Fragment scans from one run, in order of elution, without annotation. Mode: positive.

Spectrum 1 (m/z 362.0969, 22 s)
m/z (Th) & Abund \\
279.0387 & 100 \\
191.0386 & 96 \\
261.0275 & 94 \\
127.0401 & 57 \\
182.0327 & 55 \\
97.0293 & 54 \\
201.0068 & 52 \\
145.0483 & 35 \\
237.0273 & 33 \\
200.0424 & 32 \\
161.0268 & 29 \\
219.0167 & 28 \\
272.0644 & 27 \\
163.0580 & 24 \\
321.0468 & 23 \\
85.0272 & 20 \\
347.0916 & 20 \\
207.0200 & 19 \\
143.0161 & 18 \\
91.0404 & 17 \\
189.0099 & 17 \\
243.0204 & 17 \\

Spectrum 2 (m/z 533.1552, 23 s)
m/z (Th) & Abund \\
362.0964 & 100 \\
272.0644 & 44 \\
191.0385 & 42 \\
353.0915 & 37 \\
263.0610 & 26 \\
281.0697 & 23 \\
200.0439 & 22 \\
182.0325 & 18 \\
321.0518 & 14 \\
344.0880 & 13 \\
279.0414 & 11 \\
261.0297 & 7 \\
363.0990 & 7 \\
364.0960 & 4 \\
363.0562 & 4 \\
332.0831 & 3 \\
282.0739 & 3 \\
251.0547 & 3 \\
170.0309 & 3 \\
381.0689 & 3 \\
161.0294 & 3 \\
254.0538 & 2 \\

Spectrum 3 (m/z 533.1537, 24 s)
m/z (Th) & Abund \\
362.0956 & 100 \\
272.0659 & 45 \\
191.0387 & 34 \\
353.0923 & 30 \\
263.0600 & 24 \\
200.0435 & 23 \\
281.0699 & 21 \\
182.0336 & 20 \\
321.0494 & 14 \\
344.0857 & 13 \\
279.0409 & 12 \\
363.0999 & 8 \\
261.0277 & 8 \\
381.0692 & 5 \\
332.0916 & 4 \\
170.0340 & 4 \\
161.0252 & 4 \\
273.0685 & 3 \\
242.0530 & 3 \\
251.0574 & 3 \\
282.0740 & 3 \\
363.0623 & 3 \\

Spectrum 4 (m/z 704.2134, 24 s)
m/z (Th) & Abund \\
365.1053 & 100 \\
362.0963 & 29 \\
163.0600 & 15 \\
366.1098 & 7 \\
325.1126 & 5 \\
145.0496 & 5 \\
353.0911 & 4 \\
272.0651 & 3 \\
363.1014 & 2 \\

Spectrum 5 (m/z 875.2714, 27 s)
m/z (Th) & Abund \\
362.0969 & 100 \\
533.1531 & 12 \\
363.0996 & 8 \\
533.6544 & 6 \\
353.0923 & 5 \\
534.1548 & 2 \\

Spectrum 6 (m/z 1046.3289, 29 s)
m/z (Th) & Abund \\
362.0966 & 100 \\
533.1536 & 39 \\
533.6587 & 15 \\
365.1049 & 15 \\
363.1000 & 6 \\
343.1226 & 5 \\
325.1111 & 5 \\
534.1562 & 5 \\
163.0597 & 5 \\
364.0916 & 3 \\
366.1411 & 2 \\
704.1961 & 2 \\

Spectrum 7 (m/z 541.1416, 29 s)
m/z (Th) & Abund \\
277.0010 & 100 \\
397.0441 & 50 \\
379.0330 & 44 \\
295.0121 & 26 \\
289.0000 & 24 \\
337.0192 & 17 \\
370.0746 & 16 \\
127.0363 & 15 \\
300.9990 & 15 \\
398.0536 & 14 \\
91.0378 & 12 \\
278.0006 & 11 \\
289.0559 & 11 \\
234.9927 & 11 \\
279.0428 & 10 \\
258.9955 & 10 \\
271.0424 & 10 \\
457.0580 & 10 \\
145.0478 & 9 \\
280.0461 & 9 \\
270.9899 & 9 \\
365.1126 & 9 \\

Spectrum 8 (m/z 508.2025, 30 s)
m/z (Th) & Abund \\
120.0806 & 100 \\
166.0864 & 67 \\
365.1056 & 23 \\
121.0850 & 12 \\
149.0591 & 8 \\
167.0906 & 7 \\
131.0496 & 6 \\
204.0864 & 4 \\
331.1028 & 3 \\
145.0486 & 3 \\
163.0652 & 3 \\
107.0499 & 3 \\
138.0555 & 2 \\
435.1185 & 2 \\
110.9732 & 2 \\
168.0903 & 2 \\
264.0670 & 2 \\

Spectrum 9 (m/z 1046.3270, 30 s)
m/z (Th) & Abund \\
362.0967 & 100 \\
533.1564 & 54 \\
533.6555 & 21 \\
365.1064 & 18 \\
534.1522 & 10 \\
363.0998 & 8 \\
325.1157 & 7 \\
163.0594 & 5 \\
343.1257 & 5 \\
364.0963 & 4 \\
366.1364 & 4 \\
366.1027 & 3 \\
353.0908 & 3 \\
145.0474 & 3 \\
534.6606 & 3 \\
360.1444 & 3 \\

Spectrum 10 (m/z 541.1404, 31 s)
m/z (Th) & Abund \\
277.0017 & 100 \\
397.0440 & 43 \\
295.0143 & 30 \\
163.0600 & 25 \\
379.0325 & 21 \\
289.0000 & 20 \\
337.0220 & 18 \\
279.0078 & 14 \\
361.0859 & 13 \\
174.9682 & 12 \\
85.0299 & 10 \\
271.0464 & 8 \\
234.9942 & 8 \\
198.9673 & 8 \\
209.0303 & 7 \\
278.0000 & 7 \\
365.1180 & 7 \\
277.0438 & 6 \\
218.9840 & 6 \\
241.0749 & 6 \\
380.0444 & 6 \\
279.0398 & 5 \\

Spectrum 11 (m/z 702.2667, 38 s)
m/z (Th) & Abund \\
362.0954 & 100 \\
163.0584 & 21 \\
353.0915 & 12 \\
145.0485 & 11 \\
365.1058 & 11 \\
325.1126 & 11 \\
272.0672 & 8 \\
357.2110 & 6 \\
363.0977 & 5 \\
281.0692 & 5 \\
263.0551 & 4 \\
344.0797 & 4 \\
343.1242 & 4 \\
200.0432 & 3 \\
182.0348 & 3 \\
358.2126 & 3 \\
164.0653 & 2 \\
127.0412 & 2 \\

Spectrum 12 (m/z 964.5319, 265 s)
m/z (Th) & Abund \\
226.1189 & 100 \\
964.5261 & 60 \\
339.2029 & 53 \\
454.2610 & 45 \\
507.2169 & 42 \\
906.4818 & 37 \\
845.4147 & 29 \\
906.9899 & 28 \\
328.1689 & 27 \\
850.4463 & 27 \\
907.4722 & 26 \\
426.2308 & 26 \\
737.3901 & 25 \\
522.8094 & 24 \\
849.9548 & 24 \\
656.3759 & 24 \\
198.1308 & 24 \\
729.4131 & 23 \\
227.1219 & 22 \\
960.4921 & 21 \\
907.5211 & 21 \\
732.3354 & 20 \\

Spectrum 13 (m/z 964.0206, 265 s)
m/z (Th) & Abund \\
226.1189 & 100 \\
507.2275 & 68 \\
339.2036 & 68 \\
964.0312 & 48 \\
906.4858 & 42 \\
454.2685 & 40 \\
906.9927 & 36 \\
217.1320 & 32 \\
169.1336 & 29 \\
845.4208 & 26 \\
227.1237 & 26 \\
340.2050 & 25 \\
656.3826 & 25 \\
508.2293 & 25 \\
310.2097 & 25 \\
454.2324 & 25 \\
328.1703 & 24 \\
198.1295 & 23 \\
245.1313 & 23 \\
441.2492 & 21 \\
569.3463 & 21 \\
907.4852 & 20 \\

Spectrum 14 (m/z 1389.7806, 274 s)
m/z (Th) & Abund \\
310.2146 & 100 \\
1389.7874 & 89 \\
354.1739 & 75 \\
183.1490 & 73 \\
213.1593 & 65 \\
226.1201 & 47 \\
552.3175 & 47 \\
423.2913 & 47 \\
211.1451 & 45 \\
453.2495 & 45 \\
185.1656 & 44 \\
1336.9790 & 32 \\
763.4128 & 29 \\
395.3003 & 26 \\
1283.9465 & 22 \\
1336.7457 & 20 \\
682.3875 & 20 \\
1336.5046 & 19 \\
735.9064 & 18 \\
876.5256 & 17 \\
974.6124 & 17 \\
567.2821 & 17 \\

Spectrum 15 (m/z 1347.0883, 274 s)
m/z (Th) & Abund \\
325.1852 & 100 \\
396.2250 & 80 \\
1347.0961 & 58 \\
509.3098 & 42 \\
862.4720 & 42 \\
1290.0535 & 36 \\
197.1294 & 34 \\
622.3865 & 32 \\
169.1358 & 31 \\
623.3948 & 28 \\
1290.3899 & 27 \\
785.4419 & 26 \\
1290.7347 & 26 \\
397.2260 & 26 \\
679.4150 & 26 \\
268.1674 & 25 \\
566.3261 & 24 \\
792.4911 & 23 \\
495.2984 & 22 \\
905.5829 & 21 \\
863.4828 & 20 \\
1143.6564 & 20 \\

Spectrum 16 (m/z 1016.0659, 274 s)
m/z (Th) & Abund \\
325.1874 & 100 \\
169.1329 & 76 \\
572.3278 & 68 \\
197.1293 & 67 \\
396.2253 & 65 \\
862.4820 & 59 \\
973.7864 & 49 \\
974.0432 & 46 \\
205.1177 & 39 \\
211.1436 & 39 \\
622.3930 & 35 \\
298.1780 & 34 \\
977.5660 & 34 \\
509.3083 & 33 \\
729.4026 & 31 \\
426.2343 & 31 \\
973.5295 & 30 \\
572.8395 & 30 \\
268.1669 & 30 \\
143.1186 & 29 \\
973.2775 & 29 \\
313.1899 & 28 \\

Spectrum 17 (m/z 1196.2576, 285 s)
m/z (Th) & Abund \\
1143.6473 & 100 \\
453.2477 & 63 \\
552.3165 & 59 \\
784.9406 & 57 \\
255.1694 & 47 \\
280.1635 & 45 \\
436.2437 & 45 \\
211.1423 & 44 \\
1144.6565 & 43 \\
862.4820 & 38 \\
354.1787 & 37 \\
339.1908 & 37 \\
572.8268 & 36 \\
311.1996 & 36 \\
426.2312 & 36 \\
549.3303 & 34 \\
352.2212 & 33 \\
785.4497 & 33 \\
197.1290 & 32 \\
227.1757 & 31 \\
863.4752 & 30 \\
321.1796 & 30 \\

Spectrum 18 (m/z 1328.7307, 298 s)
m/z (Th) & Abund \\
226.1183 & 100 \\
341.1847 & 72 \\
342.1825 & 39 \\
624.3585 & 26 \\
1245.6472 & 24 \\
1246.6814 & 16 \\
327.1667 & 16 \\
483.2992 & 15 \\
905.4918 & 13 \\
411.2429 & 13 \\
946.5377 & 13 \\
887.4811 & 13 \\
340.1569 & 12 \\
511.2791 & 12 \\
282.1779 & 12 \\
808.4137 & 11 \\
788.4277 & 11 \\
211.1406 & 11 \\
198.1231 & 11 \\
493.2766 & 10 \\
183.1490 & 10 \\
1031.8651 & 10 \\

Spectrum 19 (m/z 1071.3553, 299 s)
m/z (Th) & Abund \\
226.1196 & 100 \\
183.1483 & 52 \\
323.1714 & 43 \\
640.3806 & 36 \\
436.2550 & 35 \\
624.3727 & 34 \\
211.1429 & 34 \\
327.1646 & 25 \\
309.1562 & 25 \\
354.1768 & 24 \\
511.2887 & 21 \\
129.1010 & 20 \\
598.3022 & 20 \\
324.1757 & 18 \\
881.5335 & 18 \\
198.1237 & 18 \\
946.5281 & 18 \\
470.2413 & 17 \\
583.8341 & 17 \\
408.2615 & 16 \\
339.1964 & 16 \\
785.4420 & 16 \\

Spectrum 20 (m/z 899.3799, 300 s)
m/z (Th) & Abund \\
226.1180 & 100 \\
211.1431 & 47 \\
183.1487 & 40 \\
436.2530 & 35 \\
624.3723 & 35 \\
323.1692 & 33 \\
687.3796 & 29 \\
469.2778 & 28 \\
244.1640 & 24 \\
511.2878 & 24 \\
640.3852 & 23 \\
217.1324 & 20 \\
626.3840 & 19 \\
697.3690 & 19 \\
470.2397 & 18 \\
227.1179 & 17 \\
101.0706 & 17 \\
198.1256 & 17 \\
115.0878 & 16 \\
687.8784 & 16 \\
339.2009 & 16 \\
309.1563 & 14 \\

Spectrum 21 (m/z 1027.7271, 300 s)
m/z (Th) & Abund \\
226.1183 & 100 \\
211.1441 & 59 \\
687.3809 & 48 \\
183.1496 & 43 \\
436.2563 & 40 \\
687.8755 & 31 \\
323.1731 & 30 \\
507.2263 & 28 \\
598.2989 & 25 \\
511.2813 & 25 \\
327.1675 & 24 \\
244.1656 & 21 \\
469.2735 & 20 \\
227.1182 & 20 \\
640.3788 & 19 \\
470.2426 & 18 \\
325.1891 & 17 \\
640.8813 & 17 \\
260.1029 & 17 \\
309.1526 & 16 \\
212.1448 & 14 \\
947.5317 & 14 \\

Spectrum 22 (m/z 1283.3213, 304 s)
m/z (Th) & Abund \\
226.1182 & 100 \\
436.2552 & 53 \\
183.1483 & 40 \\
211.1440 & 39 \\
624.3716 & 35 \\
598.3006 & 35 \\
323.1713 & 31 \\
511.2865 & 26 \\
640.3804 & 25 \\
327.1662 & 24 \\
1059.6168 & 20 \\
226.1530 & 20 \\
697.3702 & 18 \\
1016.3179 & 17 \\
1016.0774 & 17 \\
388.1671 & 15 \\
487.2666 & 15 \\
893.9913 & 15 \\
198.1262 & 15 \\
1060.6152 & 14 \\
129.1021 & 14 \\
1143.6394 & 14 \\

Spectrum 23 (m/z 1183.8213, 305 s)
m/z (Th) & Abund \\
226.1184 & 100 \\
436.2557 & 49 \\
341.1827 & 46 \\
211.1418 & 34 \\
183.1505 & 32 \\
598.2975 & 29 \\
1172.1168 & 26 \\
227.1168 & 24 \\
339.1998 & 23 \\
1171.6008 & 23 \\
624.3635 & 22 \\
634.3311 & 21 \\
323.1673 & 21 \\
487.2662 & 19 \\
470.2452 & 19 \\
1172.6130 & 19 \\
697.3750 & 17 \\
129.1027 & 15 \\
905.4866 & 15 \\
511.2770 & 15 \\
753.4321 & 15 \\
324.2313 & 14 \\

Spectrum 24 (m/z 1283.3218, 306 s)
m/z (Th) & Abund \\
226.1183 & 100 \\
436.2563 & 78 \\
183.1492 & 58 \\
211.1448 & 46 \\
323.1718 & 43 \\
511.2847 & 34 \\
598.2996 & 33 \\
624.3716 & 28 \\
1060.6284 & 26 \\
1059.6187 & 25 \\
408.2599 & 25 \\
640.3754 & 22 \\
309.1558 & 21 \\
198.1248 & 21 \\
339.2030 & 21 \\
1015.8193 & 20 \\
327.1680 & 19 \\
1016.3220 & 18 \\
470.2422 & 17 \\
437.2607 & 17 \\
753.4398 & 16 \\
946.5364 & 16 \\

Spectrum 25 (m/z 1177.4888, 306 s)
m/z (Th) & Abund \\
226.1186 & 100 \\
341.1822 & 63 \\
436.2542 & 28 \\
323.1701 & 26 \\
342.1843 & 21 \\
1059.6134 & 19 \\
198.1231 & 17 \\
211.1442 & 17 \\
183.1491 & 16 \\
511.2849 & 15 \\
227.1218 & 13 \\
906.4848 & 13 \\
533.3073 & 11 \\
624.3745 & 11 \\
440.2524 & 10 \\
905.4930 & 10 \\
598.3004 & 10 \\
887.4781 & 9 \\
946.5385 & 9 \\
640.3772 & 9 \\
324.1711 & 8 \\
1060.6235 & 8 \\

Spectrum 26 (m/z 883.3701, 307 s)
m/z (Th) & Abund \\
226.1179 & 100 \\
341.1828 & 41 \\
211.1442 & 34 \\
183.1495 & 26 \\
198.1220 & 22 \\
323.1708 & 20 \\
640.3702 & 18 \\
436.2537 & 15 \\
327.1656 & 13 \\
212.1448 & 13 \\
533.3126 & 12 \\
227.1195 & 12 \\
115.0854 & 11 \\
697.3642 & 11 \\
110.0728 & 11 \\
507.2200 & 11 \\
422.2384 & 10 \\
511.2907 & 10 \\
470.2421 & 10 \\
309.1560 & 10 \\
325.1869 & 9 \\
788.4060 & 9 \\

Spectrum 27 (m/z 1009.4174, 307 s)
m/z (Th) & Abund \\
226.1193 & 100 \\
183.1485 & 35 \\
341.1825 & 34 \\
323.1701 & 34 \\
211.1462 & 26 \\
436.2535 & 26 \\
327.1677 & 19 \\
640.3709 & 19 \\
342.1865 & 18 \\
507.2280 & 18 \\
533.3037 & 17 \\
452.2870 & 17 \\
511.2874 & 16 \\
905.4866 & 15 \\
470.2450 & 14 \\
466.2434 & 14 \\
198.1248 & 14 \\
257.1252 & 13 \\
624.3636 & 12 \\
598.2979 & 12 \\
354.1750 & 12 \\
893.9924 & 11 \\

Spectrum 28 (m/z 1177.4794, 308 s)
m/z (Th) & Abund \\
226.1183 & 100 \\
341.1813 & 48 \\
436.2542 & 30 \\
323.1706 & 27 \\
183.1479 & 24 \\
211.1435 & 19 \\
511.2888 & 19 \\
227.1225 & 17 \\
533.3122 & 16 \\
598.3007 & 15 \\
624.3672 & 15 \\
198.1227 & 13 \\
1059.6150 & 12 \\
342.1829 & 12 \\
905.4811 & 11 \\
327.1642 & 11 \\
906.4899 & 10 \\
324.1668 & 10 \\
115.0843 & 10 \\
719.3879 & 9 \\
339.1981 & 8 \\
408.2590 & 8 \\

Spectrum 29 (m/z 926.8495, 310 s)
m/z (Th) & Abund \\
226.1195 & 100 \\
183.1500 & 46 \\
286.1371 & 40 \\
211.1445 & 39 \\
198.1245 & 38 \\
268.1328 & 36 \\
354.1779 & 36 \\
226.1536 & 32 \\
323.1671 & 32 \\
110.0700 & 30 \\
507.2234 & 30 \\
197.1279 & 28 \\
624.3718 & 28 \\
697.3644 & 27 \\
181.1003 & 25 \\
327.1630 & 25 \\
598.3008 & 22 \\
212.1428 & 22 \\
228.1286 & 22 \\
252.1049 & 21 \\
436.2526 & 21 \\
309.1576 & 20 \\

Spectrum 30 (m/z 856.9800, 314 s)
m/z (Th) & Abund \\
226.1189 & 100 \\
183.1496 & 55 \\
211.1457 & 37 \\
323.1693 & 36 \\
169.1335 & 28 \\
354.1773 & 24 \\
268.1251 & 23 \\
226.1508 & 22 \\
453.2463 & 22 \\
624.3682 & 21 \\
110.0716 & 21 \\
327.1643 & 20 \\
245.1290 & 18 \\
280.1685 & 18 \\
217.1344 & 18 \\
640.3641 & 17 \\
436.2561 & 16 \\
355.1770 & 15 \\
640.8861 & 15 \\
511.2931 & 14 \\
444.2427 & 14 \\
598.3091 & 14 \\

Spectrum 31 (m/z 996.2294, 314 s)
m/z (Th) & Abund \\
226.1180 & 100 \\
268.1295 & 46 \\
183.1473 & 46 \\
211.1422 & 43 \\
323.1722 & 38 \\
624.3708 & 35 \\
381.2144 & 35 \\
354.1762 & 35 \\
286.1394 & 31 \\
399.2251 & 24 \\
511.2885 & 22 \\
598.3033 & 20 \\
226.1539 & 19 \\
436.2538 & 19 \\
371.2269 & 19 \\
198.1249 & 18 \\
327.1673 & 17 \\
280.1633 & 16 \\
697.3689 & 16 \\
339.2016 & 15 \\
453.2463 & 15 \\
507.2218 & 15 \\

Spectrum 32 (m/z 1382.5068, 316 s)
m/z (Th) & Abund \\
1363.7220 & 100 \\
268.1642 & 63 \\
226.1179 & 58 \\
410.2390 & 41 \\
1364.7345 & 41 \\
578.2940 & 40 \\
453.2488 & 39 \\
367.2333 & 39 \\
1167.6014 & 36 \\
473.2400 & 33 \\
183.1494 & 32 \\
566.3290 & 32 \\
1284.6979 & 31 \\
1285.7051 & 30 \\
244.1642 & 30 \\
480.3211 & 30 \\
736.3707 & 27 \\
340.1738 & 27 \\
1365.7360 & 27 \\
169.0986 & 26 \\
211.1431 & 25 \\
318.1417 & 24 \\

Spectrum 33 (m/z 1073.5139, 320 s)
m/z (Th) & Abund \\
226.1191 & 100 \\
211.1442 & 71 \\
183.1489 & 65 \\
624.3765 & 36 \\
197.1269 & 29 \\
436.2520 & 26 \\
640.3846 & 26 \\
323.1716 & 26 \\
354.1825 & 23 \\
198.1264 & 23 \\
507.2175 & 23 \\
252.1086 & 22 \\
243.1449 & 22 \\
598.2986 & 22 \\
339.1989 & 21 \\
426.2368 & 20 \\
470.2469 & 20 \\
437.2519 & 19 \\
862.4763 & 19 \\
1060.6277 & 17 \\
365.2099 & 17 \\
169.1336 & 17 \\

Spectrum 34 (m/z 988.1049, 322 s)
m/z (Th) & Abund \\
226.1190 & 100 \\
211.1433 & 42 \\
183.1478 & 42 \\
640.3736 & 38 \\
354.1823 & 32 \\
323.1672 & 27 \\
436.2545 & 26 \\
511.2844 & 24 \\
598.3103 & 20 \\
245.1290 & 17 \\
101.0708 & 17 \\
663.4146 & 17 \\
624.3755 & 16 \\
631.3770 & 16 \\
342.1817 & 16 \\
252.1093 & 16 \\
753.4523 & 15 \\
640.8756 & 15 \\
583.8398 & 15 \\
453.2408 & 15 \\
698.3758 & 13 \\
257.1220 & 13 \\

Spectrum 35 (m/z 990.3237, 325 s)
m/z (Th) & Abund \\
226.1205 & 100 \\
211.1457 & 65 \\
183.1476 & 53 \\
323.1711 & 46 \\
640.3799 & 40 \\
697.3754 & 35 \\
354.1785 & 31 \\
436.2530 & 29 \\
115.0859 & 26 \\
198.1213 & 26 \\
626.8849 & 21 \\
226.1552 & 21 \\
325.1808 & 20 \\
640.8775 & 20 \\
171.1111 & 19 \\
598.2981 & 19 \\
903.0107 & 17 \\
339.2062 & 16 \\
327.1654 & 16 \\
475.7816 & 16 \\
624.3695 & 15 \\
110.0691 & 15 \\

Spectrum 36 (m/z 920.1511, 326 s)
m/z (Th) & Abund \\
226.1182 & 100 \\
183.1487 & 78 \\
211.1416 & 51 \\
624.3724 & 44 \\
323.1685 & 36 \\
197.1259 & 32 \\
198.1247 & 27 \\
212.1459 & 27 \\
169.1334 & 25 \\
453.2453 & 24 \\
327.1664 & 24 \\
110.0700 & 24 \\
631.8771 & 23 \\
217.1313 & 23 \\
640.3680 & 23 \\
226.1538 & 22 \\
507.2168 & 22 \\
598.2984 & 21 \\
448.2230 & 21 \\
354.1762 & 20 \\
115.0854 & 20 \\
511.2837 & 19 \\

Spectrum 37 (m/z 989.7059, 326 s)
m/z (Th) & Abund \\
226.1197 & 100 \\
183.1521 & 54 \\
211.1443 & 30 \\
624.3677 & 28 \\
354.1755 & 28 \\
323.1692 & 22 \\
598.3045 & 22 \\
507.2214 & 20 \\
753.4446 & 20 \\
436.2573 & 20 \\
245.1265 & 19 \\
268.1305 & 17 \\
698.3751 & 17 \\
198.1231 & 17 \\
260.1096 & 17 \\
243.1430 & 16 \\
110.0746 & 16 \\
511.2921 & 16 \\
933.5061 & 16 \\
640.8900 & 16 \\
325.1870 & 16 \\
640.3657 & 16 \\

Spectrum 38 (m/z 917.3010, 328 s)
m/z (Th) & Abund \\
226.1191 & 100 \\
183.1485 & 43 \\
507.2181 & 29 \\
323.1731 & 29 \\
339.2049 & 24 \\
327.1695 & 23 \\
753.4569 & 23 \\
211.1461 & 21 \\
308.1948 & 20 \\
511.2867 & 20 \\
110.0715 & 20 \\
354.1749 & 19 \\
453.2486 & 18 \\
640.3820 & 18 \\
436.2510 & 17 \\
227.1261 & 16 \\
624.3755 & 16 \\
198.1204 & 16 \\
583.8336 & 15 \\
669.3787 & 15 \\
596.3762 & 14 \\
120.0843 & 13 \\

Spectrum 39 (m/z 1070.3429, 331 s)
m/z (Th) & Abund \\
226.1194 & 100 \\
211.1429 & 43 \\
183.1477 & 43 \\
436.2563 & 35 \\
323.1730 & 27 \\
198.1222 & 22 \\
640.3743 & 22 \\
110.0706 & 21 \\
115.0877 & 20 \\
697.3714 & 20 \\
227.1236 & 19 \\
354.1746 & 19 \\
946.5337 & 19 \\
624.3664 & 18 \\
507.2289 & 18 \\
245.1282 & 18 \\
753.4428 & 18 \\
309.1577 & 16 \\
598.3076 & 16 \\
356.1972 & 16 \\
286.1762 & 16 \\
784.4473 & 16 \\

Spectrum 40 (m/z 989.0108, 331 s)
m/z (Th) & Abund \\
226.1180 & 100 \\
211.1423 & 59 \\
183.1484 & 35 \\
436.2553 & 33 \\
323.1720 & 32 \\
640.3593 & 19 \\
184.1497 & 18 \\
217.1397 & 18 \\
691.3436 & 17 \\
252.1081 & 16 \\
470.2374 & 16 \\
511.2810 & 16 \\
507.2235 & 16 \\
212.1352 & 16 \\
484.7879 & 15 \\
533.3071 & 14 \\
599.3168 & 14 \\
697.3666 & 14 \\
327.1691 & 14 \\
453.2504 & 14 \\
902.7563 & 14 \\
257.1229 & 14 \\

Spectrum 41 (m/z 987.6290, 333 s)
m/z (Th) & Abund \\
226.1189 & 100 \\
183.1510 & 48 \\
211.1431 & 42 \\
354.1741 & 37 \\
572.3321 & 30 \\
624.3713 & 28 \\
436.2595 & 28 \\
226.1518 & 28 \\
697.3741 & 26 \\
323.1754 & 26 \\
325.2351 & 23 \\
212.1444 & 22 \\
631.3687 & 22 \\
640.3817 & 20 \\
444.2408 & 20 \\
470.2340 & 19 \\
197.1305 & 19 \\
309.1501 & 19 \\
198.1316 & 19 \\
753.4403 & 19 \\
325.1877 & 19 \\
327.1658 & 19 \\

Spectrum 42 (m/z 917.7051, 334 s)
m/z (Th) & Abund \\
226.1190 & 100 \\
198.1246 & 29 \\
183.1507 & 24 \\
211.1423 & 23 \\
115.0863 & 19 \\
624.3640 & 19 \\
729.4028 & 18 \\
197.1307 & 17 \\
84.0455 & 16 \\
640.3788 & 16 \\
323.1751 & 14 \\
309.1523 & 14 \\
583.3271 & 13 \\
660.8839 & 13 \\
598.3101 & 13 \\
242.1480 & 13 \\
354.1701 & 12 \\
298.1685 & 12 \\
110.0729 & 12 \\
181.0970 & 11 \\
631.8773 & 11 \\
339.2183 & 11 \\

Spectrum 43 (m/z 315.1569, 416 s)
m/z (Th) & Abund \\
275.1526 & 100 \\
293.1591 & 50 \\
149.0589 & 37 \\
257.1447 & 35 \\
239.1291 & 23 \\
276.1550 & 21 \\
165.0360 & 14 \\
105.0291 & 12 \\
271.1022 & 10 \\
165.0074 & 9 \\
258.1514 & 8 \\
311.1649 & 7 \\
272.1075 & 7 \\
294.1658 & 7 \\
170.9500 & 6 \\
121.1054 & 5 \\
175.0077 & 5 \\
241.1621 & 5 \\
221.0850 & 5 \\
255.1088 & 5 \\
211.0435 & 5 \\
313.2331 & 5 \\

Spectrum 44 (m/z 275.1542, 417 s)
m/z (Th) & Abund \\
275.1532 & 100 \\
257.1417 & 27 \\
239.1328 & 22 \\
258.1507 & 8 \\
241.1691 & 4 \\
212.1604 & 4 \\
240.1318 & 3 \\
128.9858 & 3 \\
115.0072 & 3 \\
246.9220 & 3 \\
129.0276 & 3 \\
218.0996 & 3 \\
186.9118 & 2 \\
273.0503 & 2 \\
175.0310 & 2 \\
153.0648 & 2 \\
259.1770 & 2 \\
84.9566 & 2 \\

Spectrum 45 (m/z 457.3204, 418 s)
m/z (Th) & Abund \\
275.1523 & 100 \\
293.1628 & 41 \\
257.1434 & 24 \\
276.1567 & 10 \\
239.1292 & 9 \\
294.1624 & 9 \\
277.1863 & 6 \\
311.1769 & 3 \\
258.1483 & 2 \\
312.1743 & 2 \\

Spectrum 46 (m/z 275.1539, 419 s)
m/z (Th) & Abund \\
275.1532 & 100 \\
257.1407 & 40 \\
239.1319 & 38 \\
258.1378 & 8 \\
240.1376 & 6 \\
273.1543 & 6 \\
204.0618 & 5 \\
215.0227 & 5 \\
203.0892 & 5 \\
88.0779 & 4 \\
214.1001 & 4 \\
98.9766 & 4 \\
165.0343 & 4 \\
153.0207 & 4 \\
121.1033 & 4 \\
128.9846 & 4 \\
229.1305 & 3 \\
139.0910 & 3 \\
109.1128 & 3 \\
238.8184 & 3 \\
191.1221 & 3 \\
168.8908 & 3 \\

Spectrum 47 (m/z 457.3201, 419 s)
m/z (Th) & Abund \\
275.1519 & 100 \\
293.1635 & 41 \\
257.1441 & 33 \\
276.1541 & 13 \\
239.1404 & 13 \\
311.1738 & 12 \\
312.1722 & 11 \\
294.1722 & 11 \\
149.0137 & 10 \\
259.1722 & 8 \\
258.1452 & 8 \\
277.1509 & 7 \\
152.9813 & 5 \\
174.9993 & 5 \\
233.9840 & 5 \\
137.0398 & 5 \\
199.9965 & 5 \\
302.8537 & 5 \\
215.0014 & 5 \\
383.0735 & 5 \\
455.1622 & 5 \\
283.0206 & 5 \\

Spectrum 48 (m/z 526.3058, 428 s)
m/z (Th) & Abund \\
184.0735 & 100 \\
341.3027 & 74 \\
524.3706 & 21 \\
342.3123 & 17 \\
173.0206 & 15 \\
303.1829 & 15 \\
125.0004 & 15 \\
258.1117 & 12 \\
465.2379 & 12 \\
185.0793 & 11 \\
104.1070 & 10 \\
321.1999 & 10 \\
167.0207 & 9 \\
285.1616 & 9 \\
151.1845 & 8 \\
267.2703 & 8 \\
250.9339 & 7 \\
459.2368 & 7 \\
334.9844 & 7 \\
343.3307 & 7 \\
286.9544 & 7 \\
227.0348 & 6 \\

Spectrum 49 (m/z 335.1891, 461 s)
m/z (Th) & Abund \\
335.1923 & 100 \\
317.1798 & 59 \\
318.1821 & 20 \\
333.1533 & 11 \\
174.9872 & 10 \\
167.0013 & 10 \\
189.0061 & 9 \\
158.9768 & 9 \\
172.9917 & 8 \\
146.9890 & 8 \\
171.0030 & 8 \\
98.9738 & 8 \\
157.0176 & 7 \\
191.0351 & 7 \\
131.9898 & 6 \\
221.9960 & 6 \\
149.0102 & 6 \\
186.0109 & 6 \\
134.9701 & 6 \\
183.0367 & 5 \\
193.0539 & 5 \\
169.0106 & 5 \\

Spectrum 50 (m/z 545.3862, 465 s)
m/z (Th) & Abund \\
335.1901 & 100 \\
317.1797 & 91 \\
336.1936 & 23 \\
318.1866 & 10 \\
336.1599 & 6 \\
358.1987 & 5 \\
435.2477 & 4 \\
373.2798 & 4 \\
319.0663 & 4 \\
309.0156 & 4 \\
337.2139 & 4 \\
136.9515 & 4 \\
186.9848 & 4 \\
256.0321 & 3 \\
168.0453 & 3 \\
353.2010 & 3 \\
195.0488 & 3 \\
97.9914 & 3 \\
235.0676 & 3 \\
392.7766 & 3 \\
470.0676 & 3 \\
298.0272 & 3 \\

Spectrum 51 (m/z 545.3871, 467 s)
m/z (Th) & Abund \\
335.1912 & 100 \\
317.1793 & 89 \\
336.1931 & 21 \\
318.1889 & 9 \\
319.1770 & 8 \\
451.1928 & 7 \\
184.0686 & 6 \\
510.4973 & 6 \\
177.1655 & 6 \\
302.9126 & 5 \\
314.8917 & 5 \\
358.2077 & 5 \\
393.2330 & 5 \\
221.0817 & 5 \\
156.9780 & 5 \\
337.1860 & 5 \\
400.7942 & 5 \\
303.2022 & 5 \\
336.1390 & 5 \\
369.0583 & 4 \\
165.0133 & 4 \\
395.1483 & 4 \\

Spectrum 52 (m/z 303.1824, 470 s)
m/z (Th) & Abund \\
303.1860 & 100 \\
285.1734 & 30 \\
286.1740 & 11 \\
269.1954 & 6 \\
151.0329 & 6 \\
215.0892 & 6 \\
150.0524 & 6 \\
267.1794 & 5 \\
139.0308 & 5 \\
221.1065 & 5 \\
240.9709 & 4 \\

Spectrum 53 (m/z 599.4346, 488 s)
m/z (Th) & Abund \\
337.2058 & 100 \\
319.1935 & 23 \\
355.2174 & 21 \\
338.2071 & 20 \\
356.2216 & 6 \\
320.1992 & 5 \\
339.2188 & 2 \\
337.2920 & 2 \\

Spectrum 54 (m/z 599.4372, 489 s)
m/z (Th) & Abund \\
337.2052 & 100 \\
319.1953 & 29 \\
338.2148 & 15 \\
355.2216 & 14 \\
356.2188 & 4 \\
339.2132 & 3 \\
337.3036 & 3 \\
320.1936 & 2 \\
357.2115 & 2 \\

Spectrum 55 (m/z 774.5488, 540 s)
m/z (Th) & Abund \\
184.0741 & 100 \\
385.2714 & 45 \\
633.5847 & 16 \\
386.2801 & 13 \\
603.5375 & 6 \\
634.5269 & 6 \\
634.5753 & 5 \\
383.2639 & 5 \\
387.2718 & 5 \\
393.3605 & 5 \\
109.1416 & 5 \\
281.1939 & 5 \\
244.9807 & 5 \\
378.7205 & 5 \\
363.0453 & 5 \\
293.2880 & 4 \\
390.3071 & 4 \\
399.7522 & 4 \\
496.4390 & 4 \\
341.3056 & 4 \\
497.4659 & 4 \\
336.3352 & 4 \\

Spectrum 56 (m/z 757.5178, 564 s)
m/z (Th) & Abund \\
184.0732 & 100 \\
757.5191 & 12 \\
185.0762 & 5 \\
124.9983 & 3 \\

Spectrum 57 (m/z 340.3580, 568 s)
m/z (Th) & Abund \\
340.3546 & 100 \\
114.0908 & 15 \\
338.3443 & 11 \\
95.0883 & 7 \\
88.0749 & 7 \\
100.1123 & 6 \\
111.0784 & 6 \\
123.1157 & 6 \\
217.0781 & 6 \\
149.1277 & 5 \\
265.2702 & 5 \\
105.0341 & 5 \\
189.8970 & 5 \\
184.0687 & 5 \\
323.2353 & 5 \\

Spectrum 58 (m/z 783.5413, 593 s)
m/z (Th) & Abund \\
184.0728 & 100 \\
475.2921 & 35 \\
417.2441 & 26 \\
649.4146 & 25 \\
533.3304 & 24 \\
591.3701 & 24 \\
175.1340 & 17 \\
233.1784 & 13 \\
117.0884 & 12 \\
592.3751 & 12 \\
87.0420 & 11 \\
157.1212 & 10 \\
291.2179 & 9 \\
261.1664 & 9 \\
215.1623 & 9 \\
203.1267 & 9 \\
707.4517 & 8 \\
647.3907 & 8 \\
563.3784 & 7 \\
476.2931 & 7 \\
766.4970 & 7 \\
147.0822 & 7 \\

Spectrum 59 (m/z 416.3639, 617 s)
m/z (Th) & Abund \\
151.0753 & 100 \\
191.1048 & 22 \\
416.3641 & 20 \\
150.0663 & 18 \\
177.0890 & 10 \\
152.0808 & 9 \\
205.1213 & 6 \\
122.0718 & 5 \\
192.1114 & 4 \\
165.1591 & 3 \\
95.0834 & 3 \\
174.9874 & 3 \\
387.2242 & 3 \\
193.0083 & 3 \\
137.0657 & 3 \\
152.9523 & 2 \\
373.3127 & 2 \\
135.0803 & 2 \\
188.0268 & 2 \\
313.2166 & 2 \\
150.1047 & 2 \\

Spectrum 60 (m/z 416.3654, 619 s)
m/z (Th) & Abund \\
151.0744 & 100 \\
191.1064 & 21 \\
150.0674 & 16 \\
153.0857 & 9 \\
293.0888 & 7 \\
140.9842 & 7 \\
152.0792 & 7 \\
172.0107 & 7 \\
414.2860 & 7 \\
413.3300 & 6 \\
163.0757 & 6 \\
222.0770 & 6 \\
97.0659 & 6 \\
195.9978 & 6 \\
205.1233 & 6 \\
187.0038 & 6 \\
117.9585 & 6 \\
151.1746 & 6 \\
192.1071 & 5 \\
219.1350 & 5 \\
211.0517 & 5 \\

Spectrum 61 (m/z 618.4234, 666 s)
m/z (Th) & Abund \\
540.0031 & 100 \\
558.0179 & 76 \\
477.9934 & 35 \\
475.9966 & 30 \\
292.2335 & 23 \\
540.1865 & 21 \\
287.9417 & 21 \\
541.0228 & 21 \\
411.9896 & 19 \\
414.1676 & 18 \\
133.9731 & 17 \\
618.4319 & 17 \\
168.1410 & 16 \\
222.9616 & 16 \\
247.2078 & 15 \\
204.9895 & 15 \\
272.9287 & 15 \\
135.9679 & 14 \\
191.1050 & 14 \\
119.0854 & 14 \\

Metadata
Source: Homo sapiens
Acquired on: maXis
Method: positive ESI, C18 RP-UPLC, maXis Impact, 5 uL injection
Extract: methanol-water (4:1)
Clinical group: healthy
Material: breast milk
Accession: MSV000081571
